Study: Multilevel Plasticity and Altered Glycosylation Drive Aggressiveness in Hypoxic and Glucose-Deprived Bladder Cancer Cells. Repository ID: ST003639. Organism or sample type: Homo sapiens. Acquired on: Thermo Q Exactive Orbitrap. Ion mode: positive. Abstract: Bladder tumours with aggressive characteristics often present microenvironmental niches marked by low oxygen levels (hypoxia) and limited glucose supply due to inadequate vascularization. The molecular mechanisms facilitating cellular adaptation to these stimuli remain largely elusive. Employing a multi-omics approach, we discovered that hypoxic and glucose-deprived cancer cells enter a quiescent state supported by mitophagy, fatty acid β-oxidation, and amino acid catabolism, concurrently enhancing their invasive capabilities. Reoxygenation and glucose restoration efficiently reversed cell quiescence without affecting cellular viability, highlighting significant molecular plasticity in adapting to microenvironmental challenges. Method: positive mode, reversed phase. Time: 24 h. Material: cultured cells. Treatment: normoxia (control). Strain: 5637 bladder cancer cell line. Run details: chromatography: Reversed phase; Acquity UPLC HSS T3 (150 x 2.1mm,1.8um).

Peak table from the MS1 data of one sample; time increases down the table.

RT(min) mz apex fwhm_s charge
14.32 834.238 8.0e4 273 -
14.32 772.615 7.6e4 23 -
14.32 775.601 5.1e4 17 -
14.34 199.130 4.3e4 15 -
14.36 285.167 5.2e4 8 -
14.36 317.115 5.0e4 12 -
14.36 169.122 4.7e4 11 -
14.36 193.159 4.5e4 24 -
14.36 141.091 4.0e4 13 -
14.38 728.585 5.7e4 8 -
14.41 601.537 1.1e5 289 -
14.41 161.132 5.1e4 71 -
14.41 196.025 4.1e4 11 -
14.43 586.558 1.1e5 285 -
14.43 151.037 5.2e4 72 -
14.45 86.097 6.9e4 46 -
14.45 814.628 4.3e4 21 -
14.47 684.559 7.1e4 7 -
14.47 189.110 5.2e4 37 -
14.47 568.462 5.0e4 48 -
14.47 91.055 4.9e4 44 -
14.47 707.541 4.1e4 19 -
14.47 624.521 4.0e4 12 -
14.49 540.526 2.3e5 296 -
14.49 136.004 1.9e5 19 -
14.49 620.542 1.7e5 286 -
14.49 622.557 7.2e4 113 -
14.49 536.548 6.4e4 79 -
14.49 589.499 6.1e4 52 -
14.49 577.499 6.1e4 111 -
14.49 105.070 5.0e4 13 -
14.49 538.162 5.0e4 37 -
14.49 137.107 4.9e4 21 -
14.49 578.499 4.7e4 9 -
14.49 150.031 4.5e4 36 -
14.52 632.542 1.3e5 281 1
14.52 640.535 6.5e4 5 -
14.52 605.531 5.8e4 63 -
14.52 549.561 4.6e4 12 -
14.52 130.154 4.3e4 27 -
14.54 615.515 4.9e4 40 -
14.56 598.558 9.5e4 208 -
14.56 607.530 8.3e4 269 -
14.56 127.062 4.8e4 11 -
14.56 631.489 4.8e4 28 -
14.56 344.228 4.6e4 9 -
14.58 750.540 5.7e4 60 -
14.58 471.475 3.9e4 15 -
14.61 677.690 2.7e5 273 1
14.61 576.525 2.4e5 301 -
14.61 136.039 1.7e5 9 -
14.61 118.086 1.2e5 255 -
14.61 552.484 8.2e4 9 -
14.61 763.592 7.8e4 214 -
14.61 548.548 6.5e4 111 -
14.61 174.189 4.9e4 20 -
14.61 514.442 4.0e4 16 -
14.63 735.571 1.5e5 193 -
14.63 123.081 6.1e4 166 -
14.63 139.061 5.3e4 7 -
14.63 128.144 4.5e4 13 -
14.63 544.515 4.3e4 9 -
14.63 261.131 4.1e4 19 -
14.65 488.395 7.4e4 12 -
14.65 153.127 4.9e4 24 -
14.65 135.117 4.4e4 13 -
14.67 724.525 6.5e4 23 -
14.67 150.043 5.1e4 8 -
14.67 482.405 4.8e4 37 -
14.67 130.164 4.6e4 9 -
14.70 136.037 1.2e5 7 -
14.70 534.503 5.0e4 47 -
14.72 174.089 6.4e4 37 -
14.72 137.060 5.6e4 8 -
14.72 637.535 5.0e4 32 -
14.72 178.159 5.0e4 40 -
14.72 818.602 4.2e4 23 -
14.74 628.512 5.0e4 56 -
14.74 166.049 4.7e4 7 -
14.74 830.567 4.3e4 25 -
14.74 138.091 3.9e4 15 -
14.76 174.067 5.1e4 50 -
14.76 115.076 5.1e4 15 -
14.76 207.159 4.9e4 24 -
14.76 317.115 4.5e4 21 -
14.79 610.558 8.4e4 175 -
14.79 150.043 5.1e4 8 -
14.79 134.060 4.9e4 58 -
14.79 484.394 4.2e4 11 -
14.79 647.519 3.5e4 13 -
14.81 785.586 1.4e5 210 -
14.81 560.547 5.0e4 17 -
14.81 130.164 5.0e4 7 -
14.81 573.560 4.0e4 20 -
14.83 136.005 2.1e5 7 -
14.83 199.169 5.2e4 46 -
14.83 114.059 5.0e4 13 -
14.83 157.122 4.2e4 17 -
14.83 114.096 4.0e4 20 -
14.83 772.618 3.8e4 8 -
14.85 619.530 5.8e4 47 -
14.87 150.043 4.8e4 11 -
14.87 578.541 4.6e4 12 -
14.90 836.613 4.9e4 66 -
14.90 214.016 4.5e4 13 -
14.90 413.266 4.3e4 16 -
14.92 137.096 4.3e4 29 -
14.92 147.931 3.5e4 8 -
14.94 529.499 8.2e4 277 -
14.94 512.476 6.9e4 135 -
14.94 718.536 6.8e4 92 -
14.94 724.526 6.0e4 38 -
14.94 214.126 5.4e4 36 -
14.94 137.132 4.9e4 33 -
14.94 139.061 4.4e4 39 -
14.96 925.267 4.8e4 17 -
14.96 117.091 4.1e4 21 -
14.99 135.978 3.3e5 5 -
14.99 150.043 4.9e4 12 -
14.99 245.136 4.7e4 13 -
14.99 612.181 4.4e4 9 -
14.99 642.527 4.4e4 15 -
14.99 578.586 3.8e4 19 -
15.01 174.135 4.6e4 11 -
15.01 86.061 3.8e4 7 -
15.01 684.201 3.8e4 7 -
15.05 924.266 5.9e4 32 -
15.05 534.458 5.6e4 20 -
15.05 127.062 5.2e4 40 -
15.05 178.159 4.7e4 23 -
15.05 483.475 4.4e4 8 -
15.05 149.096 4.0e4 16 -
15.05 261.131 4.0e4 9 -
15.05 101.079 3.9e4 11 -
15.08 862.622 1.1e5 12 1
15.08 193.159 5.2e4 23 -
15.08 454.440 4.9e4 35 -
15.08 926.265 4.2e4 17 -
15.08 115.076 4.1e4 11 -
15.10 585.546 8.8e4 276 -
15.10 137.107 5.6e4 20 -
15.10 85.085 5.6e4 12 -
15.10 223.096 4.9e4 46 -
15.10 447.347 4.5e4 11 -
15.12 597.546 9.1e4 285 -
15.12 213.023 4.9e4 35 -
15.14 159.157 5.3e4 43 -
15.14 622.507 5.2e4 51 -
15.14 578.500 4.4e4 12 -
15.14 646.557 4.3e4 21 -
15.14 484.394 4.0e4 9 -
15.16 600.524 2.0e5 297 -
15.16 84.509 9.5e4 174 -
15.16 593.530 6.6e4 95 -
15.16 812.611 6.0e4 167 -
15.16 560.547 5.0e4 24 -
15.16 633.543 4.9e4 39 -
15.16 910.234 4.7e4 40 -
15.16 495.476 4.3e4 20 -
15.16 91.055 4.0e4 15 -
15.16 84.620 3.9e4 24 -
15.19 150.043 5.1e4 12 -
15.19 615.515 4.7e4 23 -
15.19 532.487 4.4e4 23 -
15.21 136.040 1.6e5 17 -
15.21 566.499 4.8e4 32 -
15.21 493.460 4.7e4 32 -
15.21 174.136 4.6e4 20 -
15.23 589.537 1.0e5 288 -
15.23 536.548 5.3e4 21 -
15.23 150.031 5.2e4 19 -
15.23 603.515 5.1e4 36 -
15.23 130.154 4.0e4 13 -
15.25 85.085 6.9e4 15 -
15.25 125.060 5.1e4 17 -
15.25 129.110 4.9e4 16 -
15.25 137.107 4.9e4 15 -
15.25 99.081 4.2e4 8 -
15.28 174.089 5.7e4 32 -
15.28 538.162 5.2e4 25 -
15.30 164.107 5.0e4 27 -
15.30 137.060 4.4e4 36 -
15.30 772.582 4.1e4 16 -
15.30 114.060 4.0e4 25 -
15.32 156.052 1.3e5 226 -
15.32 577.537 1.1e5 288 -
15.32 744.552 1.0e5 100 -
15.32 754.535 7.7e4 63 -
15.32 139.075 6.3e4 114 -
15.32 644.541 5.1e4 40 -
15.32 229.199 4.5e4 19 -
15.32 977.704 4.2e4 11 -
15.32 111.117 4.1e4 17 -
15.34 136.005 2.7e5 23 -
15.34 112.051 7.8e4 315 -
15.34 862.622 5.4e4 7 -
15.34 105.070 4.6e4 28 -
15.37 136.038 2.3e5 13 -
15.37 1024.673 9.1e4 16 1
15.37 149.117 5.6e4 16 -
15.37 206.117 4.6e4 35 -
15.37 86.061 4.1e4 9 -
15.37 117.091 3.8e4 8 -
15.39 663.453 6.1e4 28 -
15.39 177.102 5.4e4 59 -
15.39 483.474 4.5e4 13 -
15.39 720.551 3.8e4 9 -
15.41 670.466 7.0e4 7 -
15.41 716.557 6.8e4 55 -
15.45 155.107 5.9e4 165 -
15.45 178.032 4.8e4 56 -
15.45 175.081 4.5e4 11 -
15.50 171.099 3.3e5 7 -
15.50 271.188 1.9e5 5 -
15.52 548.837 3.4e5 4 -
15.52 128.082 3.2e5 8 -
15.52 132.081 3.1e5 6 -
15.52 179.118 3.1e5 6 -
15.52 165.114 2.9e5 5 -
15.52 88.113 2.7e5 15 -
15.52 204.957 2.6e5 4 -
15.52 141.113 2.4e5 5 -
15.52 125.082 2.4e5 8 -
15.52 305.157 2.3e5 4 -
15.52 142.097 2.3e5 5 -
15.52 161.107 2.0e5 6 -
15.52 192.062 1.5e5 5 -
15.54 344.875 3.5e5 4 -
15.54 171.006 3.3e5 6 -
15.54 181.028 3.0e5 24 -
15.54 434.852 2.9e5 8 -
15.54 400.877 2.6e5 4 -
15.54 185.023 2.6e5 6 -
15.54 372.882 2.5e5 6 -
15.54 232.928 2.4e5 6 -
15.54 90.092 2.1e5 21 -
15.54 273.955 1.9e5 6 -
15.54 259.937 1.9e5 5 -
15.54 295.968 1.6e5 8 -
15.54 241.964 1.4e5 6 -
15.54 257.977 1.3e5 5 -
15.54 344.228 1.3e5 12 -
15.54 258.065 1.3e5 23 -
15.54 300.202 1.2e5 10 -
15.54 146.500 1.2e5 6 -
15.54 103.032 1.1e5 9 -
15.54 186.044 1.0e5 10 -
15.54 180.044 9.6e4 6 -
15.54 168.010 9.6e4 6 -
15.54 127.074 8.4e4 14 -
15.54 283.175 7.5e4 9 -
15.54 204.000 6.4e4 9 -
15.56 137.998 3.3e5 11 -
15.56 104.031 3.3e5 16 -
15.56 233.915 3.0e5 5 -
15.56 94.546 3.0e5 14 -
15.56 400.840 2.9e5 6 -
15.56 96.972 2.6e5 14 -
15.56 158.986 2.5e5 11 -
15.56 373.879 2.2e5 8 -
15.56 186.981 2.0e5 10 -
15.56 235.914 2.0e5 5 -
15.56 338.870 2.0e5 6 -
15.56 401.874 1.9e5 8 -
15.56 215.125 1.9e5 18 -
15.56 468.828 1.8e5 6 -
15.56 92.523 1.8e5 21 -
15.56 132.537 1.8e5 31 -
15.56 140.996 1.8e5 14 -
15.56 428.835 1.7e5 6 -
15.56 326.884 1.6e5 5 -
15.56 311.909 1.4e5 6 -
15.56 120.528 1.4e5 16 -
15.56 98.516 1.4e5 8 -
15.56 214.015 1.1e5 9 -
15.56 143.011 1.0e5 9 -
15.56 161.024 8.7e4 6 -
15.58 190.979 3.1e5 11 -
15.58 129.052 2.7e5 10 -
15.58 99.513 2.3e5 29 -
15.58 270.882 2.2e5 5 -
15.58 102.533 2.0e5 14 -
15.58 105.492 1.4e5 20 -
15.58 141.051 1.3e5 34 -
15.58 209.946 1.0e5 8 -
15.58 102.038 8.6e4 6 -
15.58 236.907 8.5e4 6 -
15.58 462.146 8.3e4 11 -
15.58 514.483 7.6e4 147 -
15.58 225.110 7.0e4 8 -
15.60 95.044 3.3e5 26 -
15.60 117.960 2.5e5 25 -
15.60 93.504 2.4e5 6 -
15.60 192.976 2.3e5 9 -
15.60 123.955 2.2e5 6 -
15.60 162.984 2.1e5 6 -
15.60 243.922 2.0e5 11 -
15.60 171.985 1.6e5 9 -
15.60 286.855 1.6e5 9 -
15.60 417.846 1.6e5 16 -
15.60 327.881 1.6e5 6 -
15.60 528.498 1.5e5 150 -
15.60 139.050 1.5e5 5 -
15.60 269.921 1.4e5 15 -
15.60 125.954 1.4e5 6 -
15.60 279.911 1.4e5 5 -
15.60 164.981 1.4e5 5 -
15.60 83.518 1.3e5 35 -
15.60 155.054 1.2e5 8 -
15.60 194.975 1.2e5 7 -
15.60 130.492 1.2e5 15 -
15.60 207.967 1.0e5 6 -
15.63 166.991 3.1e5 14 -
15.63 327.918 2.7e5 19 -
15.63 149.953 2.4e5 11 -
15.63 154.996 2.2e5 17 -
15.63 146.165 1.9e5 6 -
15.63 173.998 1.8e5 9 -
15.63 102.510 1.7e5 9 -
15.63 115.016 1.5e5 6 -
15.63 258.897 1.4e5 24 -
15.63 116.002 1.4e5 34 -
15.63 151.950 1.4e5 11 -
15.63 99.012 1.4e5 9 -
15.63 123.965 1.3e5 9 -
15.63 127.047 9.1e4 10 -
15.63 71.941 8.2e4 6 -
15.65 232.957 3.1e5 6 -
15.65 233.967 3.1e5 12 -
15.65 196.017 2.8e5 22 -
15.65 168.967 2.7e5 6 -
15.65 221.944 2.7e5 10 -
15.65 121.966 2.6e5 14 -
15.65 103.956 2.6e5 11 -
15.65 260.951 2.4e5 10 -
15.65 249.938 2.4e5 20 -
15.65 94.547 2.0e5 21 -
15.65 299.923 1.5e5 16 -
15.65 100.015 1.5e5 32 -
15.65 197.037 1.3e5 14 -
15.65 156.011 1.3e5 29 -
15.65 90.508 1.2e5 20 -
15.65 105.954 1.1e5 10 -
15.65 224.012 1.1e5 15 -
15.65 149.030 1.0e5 52 -
15.65 163.991 8.6e4 9 -
15.67 104.009 3.4e5 29 -
15.67 150.521 2.8e5 7 -
15.67 207.998 2.7e5 6 -
15.67 235.993 2.5e5 7 -
15.67 136.524 2.4e5 5 -
15.67 180.003 2.2e5 6 -
15.67 154.997 1.9e5 29 -
15.67 208.981 1.5e5 6 -
15.67 218.914 1.4e5 6 -
15.67 165.051 1.2e5 18 -
15.67 256.940 9.4e4 6 -
15.67 141.952 9.1e4 20 -
15.69 195.994 2.7e5 22 -
15.69 90.007 1.8e5 10 -
15.69 245.003 1.5e5 9 -
15.69 136.012 1.4e5 14 -
15.69 154.983 1.3e5 12 -
15.69 331.895 1.3e5 12 -
15.69 300.950 1.3e5 9 -
15.69 110.051 1.1e5 24 -
15.69 116.525 7.8e4 5 -
15.69 110.013 7.5e4 9 -
15.71 162.949 2.8e5 20 -
15.71 224.956 2.6e5 11 -
15.71 113.959 1.8e5 17 -
15.71 113.957 1.6e5 14 -
15.71 281.953 1.6e5 15 -
15.71 180.960 1.3e5 16 -
15.71 187.999 1.2e5 15 -
15.71 217.953 1.1e5 14 -
15.71 124.956 1.0e5 11 -
15.71 84.012 9.5e4 74 -
15.71 362.878 9.2e4 9 -
15.71 120.018 9.0e4 7 -
15.71 74.531 7.5e4 10 -
15.73 113.970 2.5e5 14 -
15.73 161.050 2.4e5 14 -
15.73 83.061 2.4e5 20 -
15.73 245.948 2.2e5 21 -
15.73 136.030 2.1e5 11 -
15.73 155.000 1.7e5 9 -
15.73 154.978 1.6e5 17 -
15.73 120.030 1.5e5 10 -
15.73 199.029 1.5e5 17 -
15.73 279.927 1.4e5 11 -
15.73 261.959 1.4e5 12 -
15.73 216.954 1.3e5 14 -
15.73 216.081 1.2e5 18 -
15.73 110.027 1.2e5 11 -
15.73 126.972 1.2e5 22 -
15.73 272.997 1.1e5 9 -
15.73 174.034 1.0e5 10 -
15.73 119.040 9.8e4 86 -
15.73 298.925 9.0e4 13 -
